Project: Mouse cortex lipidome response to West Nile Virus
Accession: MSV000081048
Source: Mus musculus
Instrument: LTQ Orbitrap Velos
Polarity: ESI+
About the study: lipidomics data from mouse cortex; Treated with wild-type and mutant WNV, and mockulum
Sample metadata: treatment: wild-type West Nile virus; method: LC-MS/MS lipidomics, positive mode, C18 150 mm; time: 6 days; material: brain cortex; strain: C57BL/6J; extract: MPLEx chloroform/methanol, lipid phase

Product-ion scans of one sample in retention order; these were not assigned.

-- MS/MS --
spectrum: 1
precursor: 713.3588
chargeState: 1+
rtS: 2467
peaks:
299.175 8, 407.364 15, 446.309 9, 502.094 8, 532.242 10,
546.417 9, 565.400 8, 601.737 9, 614.509 27, 615.492 18,
626.178 8, 628.093 11, 630.707 10, 650.267 100, 653.591 16,
656.393 9, 667.641 8, 669.172 14, 670.614 14, 694.647 8,
695.418 36, 696.468 11

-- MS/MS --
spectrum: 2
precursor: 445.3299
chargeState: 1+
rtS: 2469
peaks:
97.101 2, 97.106 1, 149.023 20, 154.041 18, 170.096 12,
206.073 38, 220.089 5, 240.268 5, 306.315 9, 330.824 1,
341.018 3, 359.027 3, 362.260 49, 428.307 68, 445.334 100

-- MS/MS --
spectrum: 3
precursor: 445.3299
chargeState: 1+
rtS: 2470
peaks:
139.104 11, 141.153 4, 169.975 7, 205.968 20, 240.243 6,
287.145 5, 289.063 11, 305.138 3, 306.356 3, 307.203 17,
362.200 37, 363.305 3, 427.308 8, 428.300 100, 429.281 13

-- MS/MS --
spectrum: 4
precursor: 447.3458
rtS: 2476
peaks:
99.048 4, 141.131 32, 148.998 11, 170.068 8, 208.038 22,
289.143 50, 293.278 4, 307.257 25, 312.360 4, 349.164 4,
364.366 17, 365.260 11, 368.182 3, 387.175 9, 389.199 5,
390.373 4, 409.420 3, 411.285 4, 429.392 33, 430.297 100,
431.156 13, 438.703 5

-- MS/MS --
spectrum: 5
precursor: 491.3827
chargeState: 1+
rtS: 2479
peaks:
170.034 2, 193.081 2, 207.976 5, 295.289 2, 305.219 2,
307.291 3, 308.071 3, 343.288 2, 350.348 15, 351.309 4,
383.961 2, 390.268 4, 408.293 10, 428.240 2, 431.343 3,
433.684 3, 445.453 17, 446.332 100, 473.326 64, 474.348 62,
483.361 3

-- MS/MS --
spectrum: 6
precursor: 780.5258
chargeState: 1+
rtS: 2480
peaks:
184.030 29, 345.177 22, 477.717 20, 496.102 17, 508.288 25,
524.361 38, 562.385 21, 621.487 21, 639.608 99, 650.642 28,
668.441 24, 682.693 58, 694.020 31, 695.775 31, 710.071 56,
719.415 46, 720.409 39, 721.509 53, 722.538 33, 736.444 19,
762.661 100, 771.959 25

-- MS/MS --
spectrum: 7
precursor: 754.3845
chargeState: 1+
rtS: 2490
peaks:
184.066 23, 341.386 10, 362.194 11, 389.387 11, 519.588 10,
597.484 19, 613.564 27, 633.607 23, 655.650 100, 656.527 48,
669.455 15, 691.856 15, 694.481 25, 695.632 64, 710.002 14,
711.788 14, 723.211 15, 725.942 10, 726.578 12, 730.882 19,
735.684 17, 736.841 16

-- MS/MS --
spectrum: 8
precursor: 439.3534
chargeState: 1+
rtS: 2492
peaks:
142.118 2, 221.167 2, 233.045 3, 269.161 2, 301.100 2,
309.280 5, 323.112 3, 324.909 6, 327.055 4, 329.021 2,
341.208 3, 351.270 3, 353.974 5, 357.212 3, 379.091 5,
383.256 10, 394.285 4, 403.278 3, 421.412 17, 422.267 13,
430.338 3, 439.348 100

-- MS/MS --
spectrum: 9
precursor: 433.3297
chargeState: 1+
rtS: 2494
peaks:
85.067 13, 99.102 14, 127.049 37, 141.074 50, 148.960 9,
210.938 3, 275.056 100, 289.064 85, 293.060 14, 307.150 18,
320.953 26, 322.886 24, 324.011 2, 415.417 3

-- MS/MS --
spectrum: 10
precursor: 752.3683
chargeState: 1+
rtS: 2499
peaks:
184.083 56, 392.308 12, 472.534 12, 535.314 15, 540.524 11,
580.586 10, 581.780 14, 611.549 20, 631.758 10, 653.523 100,
654.679 36, 666.705 10, 667.443 16, 691.350 33, 692.546 19,
693.857 28, 708.100 13, 714.206 12, 723.076 11, 733.574 70,
734.480 51, 735.403 12

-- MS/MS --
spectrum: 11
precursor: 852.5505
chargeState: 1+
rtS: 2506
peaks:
183.956 100, 568.429 4, 634.320 4, 667.514 22, 765.396 40,
767.492 2, 834.484 12

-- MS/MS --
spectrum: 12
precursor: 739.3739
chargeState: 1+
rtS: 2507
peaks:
184.067 37, 337.293 30, 364.321 39, 375.288 38, 459.461 19,
475.081 14, 507.488 14, 567.616 15, 569.599 26, 579.938 16,
597.697 18, 598.646 14, 641.597 58, 651.423 21, 657.594 17,
675.866 14, 680.677 31, 693.604 47, 694.369 100, 707.874 14,
720.943 56, 721.840 59

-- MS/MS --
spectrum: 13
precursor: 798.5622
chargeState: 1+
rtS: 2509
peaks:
184.033 29, 184.860 3, 315.251 2, 463.458 2, 480.443 2,
496.367 4, 505.379 6, 528.181 3, 591.685 5, 615.537 4,
657.569 2, 658.366 3, 668.596 7, 675.637 4, 700.613 4,
713.291 5, 739.513 24, 741.469 4, 755.430 11, 766.389 2,
780.591 100, 781.599 8

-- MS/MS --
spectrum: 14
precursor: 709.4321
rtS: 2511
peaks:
262.259 72, 280.222 29, 333.184 31, 340.302 26, 528.556 100,
529.627 63, 530.630 30, 546.574 30, 547.422 28, 565.494 44,
589.769 40, 600.866 30, 611.606 93, 623.989 73, 633.322 31,
646.260 29, 649.095 30, 651.259 43, 664.114 38, 690.731 71,
691.684 83, 692.548 27

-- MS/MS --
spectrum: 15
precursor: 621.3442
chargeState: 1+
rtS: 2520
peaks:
149.036 1, 161.096 2, 173.036 1, 215.143 1, 225.067 14,
227.200 1, 229.098 10, 239.083 12, 271.205 1, 279.114 1,
281.130 3, 285.161 2, 295.145 2, 335.177 1, 337.192 7,
351.207 2, 415.179 24, 433.153 2, 509.184 1, 565.286 2,
621.347 100

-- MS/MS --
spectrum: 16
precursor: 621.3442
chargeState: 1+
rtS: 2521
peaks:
161.062 4, 172.993 3, 225.034 14, 229.016 9, 238.984 15,
281.139 4, 295.125 3, 337.130 16, 351.286 4, 415.128 100,
433.200 3, 509.150 5, 565.233 25

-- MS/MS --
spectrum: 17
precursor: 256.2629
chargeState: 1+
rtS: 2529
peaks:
88.052 20, 102.137 21, 111.112 4, 130.020 4, 140.088 11,
152.939 9, 158.123 5, 167.093 13, 174.155 6, 184.149 14,
186.154 17, 196.146 8, 198.196 5, 200.150 37, 210.096 5,
214.081 4, 227.230 9, 238.106 100, 239.200 34

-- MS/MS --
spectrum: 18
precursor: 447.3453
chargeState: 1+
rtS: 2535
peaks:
85.094 12, 141.155 48, 149.069 5, 167.012 7, 289.092 66,
307.168 100, 364.313 3, 389.109 2, 429.216 5

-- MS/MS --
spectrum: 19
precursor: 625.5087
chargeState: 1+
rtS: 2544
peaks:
131.047 13, 157.098 19, 159.165 23, 166.126 12, 169.102 20,
185.130 16, 198.118 16, 200.110 13, 201.138 15, 210.138 13,
213.145 21, 214.186 21, 238.973 22, 313.187 89, 314.292 100,
315.298 60, 319.215 24, 339.315 14, 341.405 18, 345.302 34,
368.310 33, 369.259 27

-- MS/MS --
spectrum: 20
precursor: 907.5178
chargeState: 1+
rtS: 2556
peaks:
203.052 2, 265.008 4, 283.018 100, 284.022 26, 285.023 18,
623.500 2, 624.506 3, 625.509 15, 645.486 3, 646.487 5,
647.491 16, 665.502 3

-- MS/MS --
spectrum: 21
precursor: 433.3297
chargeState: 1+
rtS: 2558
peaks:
127.092 31, 141.078 47, 149.017 36, 208.972 3, 211.033 9,
275.117 96, 288.239 8, 289.193 84, 289.997 3, 293.218 15,
307.275 20, 318.986 9, 320.896 100, 322.039 8, 322.874 73,
324.021 3, 331.268 3, 345.122 3, 350.372 3, 379.217 2,
415.360 10, 416.321 6

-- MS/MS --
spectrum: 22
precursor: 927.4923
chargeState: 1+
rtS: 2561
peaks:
269.016 2, 286.933 100, 599.373 2, 663.513 16, 671.338 6,
840.490 2, 909.496 3

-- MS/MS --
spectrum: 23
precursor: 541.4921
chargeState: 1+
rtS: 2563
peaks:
139.042 9, 201.060 21, 202.113 7, 267.087 8, 280.145 8,
323.173 6, 355.207 9, 381.338 11, 411.186 10, 412.307 12,
453.280 7, 456.384 13, 467.319 14, 477.206 11, 478.224 17,
479.533 8, 485.267 9, 496.392 37, 505.404 7, 509.618 7,
523.594 81, 524.486 100

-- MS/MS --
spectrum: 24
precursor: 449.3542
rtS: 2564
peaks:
85.108 25, 98.997 24, 100.106 11, 141.114 58, 142.076 35,
149.173 7, 150.084 7, 289.262 26, 290.145 50, 291.146 67,
307.224 25, 308.140 100, 309.154 99, 315.270 6, 365.291 10,
375.376 7, 389.460 10, 403.433 8, 404.321 16, 405.322 10,
431.300 82, 432.159 16

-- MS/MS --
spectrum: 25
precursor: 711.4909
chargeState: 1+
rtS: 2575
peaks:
98.008 3, 119.085 28, 223.849 3, 250.254 8, 251.256 7,
255.131 4, 262.253 81, 263.256 100, 264.259 34, 265.273 6,
280.263 7, 281.266 6, 282.270 7, 293.054 4, 334.228 4,
357.049 3, 369.227 3, 548.530 4, 556.895 4, 570.443 4,
608.410 3, 614.391 3

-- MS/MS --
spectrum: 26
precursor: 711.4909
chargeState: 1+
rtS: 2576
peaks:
263.105 45, 264.232 21, 265.225 16, 325.358 8, 430.369 10,
493.360 8, 528.627 10, 529.561 35, 530.499 100, 531.563 34,
532.691 19, 548.570 46, 549.738 9, 591.644 18, 613.468 27,
623.474 12, 655.497 10, 682.386 8, 692.520 16, 693.409 18,
694.446 55, 701.821 8

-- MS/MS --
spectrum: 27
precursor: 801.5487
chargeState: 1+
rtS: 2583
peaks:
183.929 18, 185.025 9, 459.390 9, 472.351 13, 473.273 12,
474.221 24, 507.048 15, 527.618 14, 563.150 16, 595.303 26,
601.500 11, 618.560 33, 642.712 14, 646.406 14, 671.326 9,
706.653 9, 741.509 9, 742.528 100, 769.818 15, 771.519 13,
783.636 50, 790.339 12

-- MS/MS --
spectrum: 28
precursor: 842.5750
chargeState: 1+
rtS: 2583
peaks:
124.144 4, 184.073 100, 207.998 11, 210.055 5, 246.057 5,
272.864 5, 369.246 5, 429.898 5, 437.941 5, 471.788 5,
500.279 4, 509.201 9, 514.227 6, 524.970 5, 643.686 4,
797.009 5

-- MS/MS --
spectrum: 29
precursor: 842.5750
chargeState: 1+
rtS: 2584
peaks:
184.075 16, 464.306 6, 485.226 14, 486.282 8, 487.100 5,
509.363 5, 524.483 12, 529.454 4, 591.557 7, 603.716 6,
622.430 100, 635.733 6, 656.784 5, 657.684 15, 662.641 16,
701.664 9, 755.752 10, 783.711 7, 784.591 6, 806.662 22,
824.647 55, 825.560 21

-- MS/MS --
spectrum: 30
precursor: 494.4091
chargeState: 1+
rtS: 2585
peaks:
296.253 30, 344.323 13, 351.076 31, 357.207 14, 377.858 32,
409.056 48, 434.090 17, 439.217 100, 449.324 55, 458.502 18,
476.466 38

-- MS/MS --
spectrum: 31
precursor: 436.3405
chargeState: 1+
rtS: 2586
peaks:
98.984 100, 100.988 3, 128.954 3, 133.841 2, 149.023 7,
154.122 19, 155.126 10, 171.149 22, 172.153 7, 177.803 3,
180.895 3, 200.212 2, 208.955 3, 210.949 16, 212.946 7,
251.046 5, 301.775 3, 305.848 3, 380.346 3

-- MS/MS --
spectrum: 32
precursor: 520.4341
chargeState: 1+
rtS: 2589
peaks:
203.138 22, 236.294 26, 267.225 7, 271.080 11, 273.192 53,
418.243 12, 440.505 28, 446.285 19, 467.994 12, 475.359 54,
479.754 23, 502.483 100, 503.456 15, 504.148 9, 518.394 28

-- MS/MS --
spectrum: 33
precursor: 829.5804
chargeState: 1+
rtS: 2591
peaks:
92.930 3, 96.122 3, 102.928 3, 125.000 3, 138.824 3,
160.100 3, 171.029 3, 184.073 100, 185.077 11, 207.879 3,
210.105 3, 219.174 84, 245.184 3, 280.145 3, 294.317 3,
303.158 3, 326.737 3, 535.495 3, 571.484 3, 743.856 3

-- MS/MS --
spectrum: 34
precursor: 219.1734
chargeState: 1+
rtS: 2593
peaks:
110.996 3, 121.070 3, 135.092 6, 137.108 6, 163.185 3,
203.090 100

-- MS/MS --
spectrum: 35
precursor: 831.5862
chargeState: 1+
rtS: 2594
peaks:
110.021 4, 120.966 19, 184.073 5, 207.998 100, 209.002 8,
219.174 10, 220.177 6, 283.018 3, 623.503 2, 624.506 16,
646.488 34

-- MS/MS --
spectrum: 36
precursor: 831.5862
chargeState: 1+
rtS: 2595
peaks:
207.940 12, 500.340 2, 501.311 2, 623.569 2, 624.489 18,
645.523 7, 646.489 100, 733.565 16, 743.870 9, 744.508 47,
745.443 4, 813.745 2

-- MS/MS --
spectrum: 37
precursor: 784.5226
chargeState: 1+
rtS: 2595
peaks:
100.937 6, 135.854 7, 160.155 7, 163.113 8, 184.073 100,
203.143 18, 207.999 10, 219.174 76, 220.178 37, 239.108 7,
250.113 6, 260.164 18, 261.167 7, 286.036 7, 346.169 8,
347.181 12, 373.146 6, 436.333 11, 437.333 14, 439.121 7,
615.089 6, 686.427 52

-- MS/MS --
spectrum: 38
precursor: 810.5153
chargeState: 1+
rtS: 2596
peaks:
131.085 3, 133.100 3, 144.067 3, 152.006 4, 162.076 4,
172.995 3, 184.073 76, 207.998 12, 264.268 3, 313.273 6,
314.275 5, 315.192 2, 371.176 8, 372.180 12, 373.180 6,
534.598 2, 590.350 4, 591.349 6, 592.352 5, 625.511 21,
739.831 3, 810.518 100

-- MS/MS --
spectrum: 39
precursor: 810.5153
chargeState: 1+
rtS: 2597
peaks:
623.515 10, 624.503 19, 625.512 100, 712.650 4, 792.524 2

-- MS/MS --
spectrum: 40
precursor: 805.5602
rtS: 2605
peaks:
241.095 9, 370.133 56, 588.334 100

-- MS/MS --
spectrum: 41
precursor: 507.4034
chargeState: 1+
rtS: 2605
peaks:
98.033 16, 233.083 17, 243.017 33, 336.362 100, 416.653 18,
433.310 19, 448.116 17

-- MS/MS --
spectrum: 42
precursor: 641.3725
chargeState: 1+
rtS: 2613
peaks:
182.941 8, 195.108 25, 282.126 12, 301.222 11, 309.112 10,
311.285 8, 333.281 9, 355.262 9, 365.384 49, 395.371 12,
401.310 11, 471.413 9, 485.413 17, 514.320 21, 556.557 12,
560.572 19, 567.138 28, 583.334 11, 596.560 22, 607.362 17,
623.485 100, 624.488 17

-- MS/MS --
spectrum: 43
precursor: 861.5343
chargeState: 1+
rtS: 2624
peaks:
93.038 7, 111.017 7, 113.151 5, 158.900 6, 165.189 6,
192.028 6, 202.206 7, 283.142 6, 287.234 8, 293.247 6,
303.973 6, 313.272 18, 314.280 11, 397.199 11, 497.480 8,
603.587 8, 629.859 6, 763.454 100

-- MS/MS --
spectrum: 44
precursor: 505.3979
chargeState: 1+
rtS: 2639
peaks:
159.094 8, 163.126 5, 211.031 12, 235.160 12, 293.253 34,
379.262 15, 445.371 17, 460.322 63, 487.406 100, 488.346 30

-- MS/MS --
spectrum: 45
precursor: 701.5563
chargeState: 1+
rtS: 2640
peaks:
157.141 17, 159.087 8, 171.044 24, 184.038 100, 199.124 8,
216.187 19, 229.190 10, 288.201 8, 306.072 11, 351.296 12,
390.327 15, 484.228 15, 495.879 18, 509.831 10, 532.792 20,
561.030 5, 567.385 7, 570.220 14, 581.039 15, 603.670 15,
641.798 15, 684.409 28

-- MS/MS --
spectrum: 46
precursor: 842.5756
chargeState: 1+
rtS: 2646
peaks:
287.224 8, 288.176 20, 314.363 24, 502.319 8, 530.021 11,
538.377 15, 556.365 7, 622.701 6, 624.630 18, 625.571 100,
626.248 13, 657.698 42, 687.708 16, 709.542 11, 744.718 14,
755.528 8, 761.557 8, 779.138 7, 783.541 12, 797.444 7,
806.760 8, 824.521 58

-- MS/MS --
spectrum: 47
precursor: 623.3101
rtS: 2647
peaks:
140.986 18, 145.009 10, 155.023 8, 157.077 13, 159.079 20,
169.108 8, 171.041 10, 173.142 9, 181.131 8, 183.074 11,
185.128 15, 197.202 10, 199.151 12, 201.156 17, 209.090 8,
225.206 10, 239.285 17, 251.103 8, 311.223 12, 313.294 100,
367.224 45, 567.357 17

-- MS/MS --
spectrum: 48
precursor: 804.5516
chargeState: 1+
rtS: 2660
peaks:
184.061 100, 378.316 6, 508.351 5, 519.495 18, 548.367 5,
586.363 11, 663.606 41, 694.964 6, 717.466 32, 718.378 3,
745.573 18, 761.407 23, 762.096 5, 776.548 6, 786.600 34,
787.283 23, 804.561 70

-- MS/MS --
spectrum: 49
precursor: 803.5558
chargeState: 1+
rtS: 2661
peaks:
238.137 11, 303.847 9, 305.118 24, 458.103 9, 463.338 17,
498.280 19, 524.475 34, 563.678 24, 570.499 18, 617.730 7,
643.882 23, 694.643 30, 695.265 13, 705.767 11, 716.477 16,
744.396 29, 747.379 15, 760.349 39, 761.605 30, 771.773 29,
785.643 20, 803.560 100

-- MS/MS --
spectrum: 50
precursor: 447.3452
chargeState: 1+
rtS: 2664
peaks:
85.070 13, 99.085 13, 141.068 64, 148.995 3, 289.061 100,
307.107 34

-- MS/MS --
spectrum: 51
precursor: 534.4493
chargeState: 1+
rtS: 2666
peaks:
207.052 15, 231.191 16, 238.267 12, 322.144 13, 343.115 14,
371.306 17, 377.235 12, 392.359 36, 404.237 12, 409.479 12,
447.289 35, 458.408 23, 462.483 12, 470.778 27, 474.248 30,
476.354 35, 482.269 23, 489.436 23, 490.240 13, 516.540 100,
517.212 12, 525.931 17

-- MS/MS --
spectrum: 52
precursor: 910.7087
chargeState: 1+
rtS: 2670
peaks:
283.029 24, 285.027 16, 474.816 7, 481.685 8, 606.271 7,
626.795 9, 628.005 10, 648.015 14, 648.621 37, 649.564 67,
650.594 100, 722.716 8, 723.713 11, 725.620 86, 769.789 10,
812.618 7, 831.371 8, 852.290 15, 854.287 8, 866.956 11,
878.653 8, 892.640 20

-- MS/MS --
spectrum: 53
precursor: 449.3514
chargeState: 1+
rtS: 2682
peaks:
99.107 9, 141.044 64, 142.145 58, 143.136 10, 149.055 2,
149.869 2, 167.991 2, 288.297 4, 289.234 40, 290.123 92,
291.109 100, 308.204 12, 309.227 25, 431.430 7

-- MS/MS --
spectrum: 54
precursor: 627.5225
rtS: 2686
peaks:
203.083 2, 204.125 3, 265.209 2, 266.250 3, 269.142 8,
270.167 9, 271.089 6, 339.204 60, 340.229 100, 341.203 77,
343.238 3, 344.399 3, 345.243 4, 394.342 2, 395.388 3,
553.498 3

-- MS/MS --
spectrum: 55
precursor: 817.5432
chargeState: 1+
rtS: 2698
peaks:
162.894 13, 203.056 4, 219.143 62, 338.200 5, 409.204 15,
576.397 19, 595.957 4, 600.218 6, 632.226 10, 688.299 41,
693.637 20, 719.551 12, 730.706 10, 744.484 100, 745.660 8,
755.780 10, 762.121 4, 776.212 9, 789.507 4, 799.669 19,
800.653 7

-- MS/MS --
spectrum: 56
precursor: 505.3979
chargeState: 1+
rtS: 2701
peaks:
165.066 5, 256.262 8, 263.160 13, 298.136 8, 305.112 7,
308.819 7, 327.281 3, 373.244 11, 376.205 3, 385.414 7,
395.467 11, 412.211 11, 445.448 8, 447.347 5, 459.396 9,
460.397 84, 469.382 6, 487.337 36, 488.445 7, 505.393 100

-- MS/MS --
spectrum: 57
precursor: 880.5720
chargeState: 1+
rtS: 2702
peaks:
184.049 100, 185.003 28, 186.004 10, 551.419 3, 552.393 3,
569.357 3, 570.372 5, 695.462 5, 793.491 7

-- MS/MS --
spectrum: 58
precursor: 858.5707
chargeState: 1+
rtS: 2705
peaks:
227.241 8, 287.116 5, 452.836 3, 546.202 4, 647.491 16,
651.521 9, 671.384 6, 673.532 100, 716.503 8, 760.495 4,
761.730 2, 763.627 5, 770.826 4, 771.485 15, 774.716 11,
776.400 20, 798.712 6, 841.338 9

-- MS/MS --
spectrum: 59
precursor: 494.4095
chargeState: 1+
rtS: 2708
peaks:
201.036 2, 282.731 3, 383.160 9, 422.441 5, 434.465 3,
439.255 100, 440.172 9, 449.415 26, 476.323 19, 477.584 10,
492.550 4

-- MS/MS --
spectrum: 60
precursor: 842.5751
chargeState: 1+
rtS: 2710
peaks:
444.681 7, 607.392 3, 657.627 10, 717.631 48, 718.594 100,
719.316 11, 782.263 37, 783.391 27, 799.799 8, 801.507 12,
824.583 21
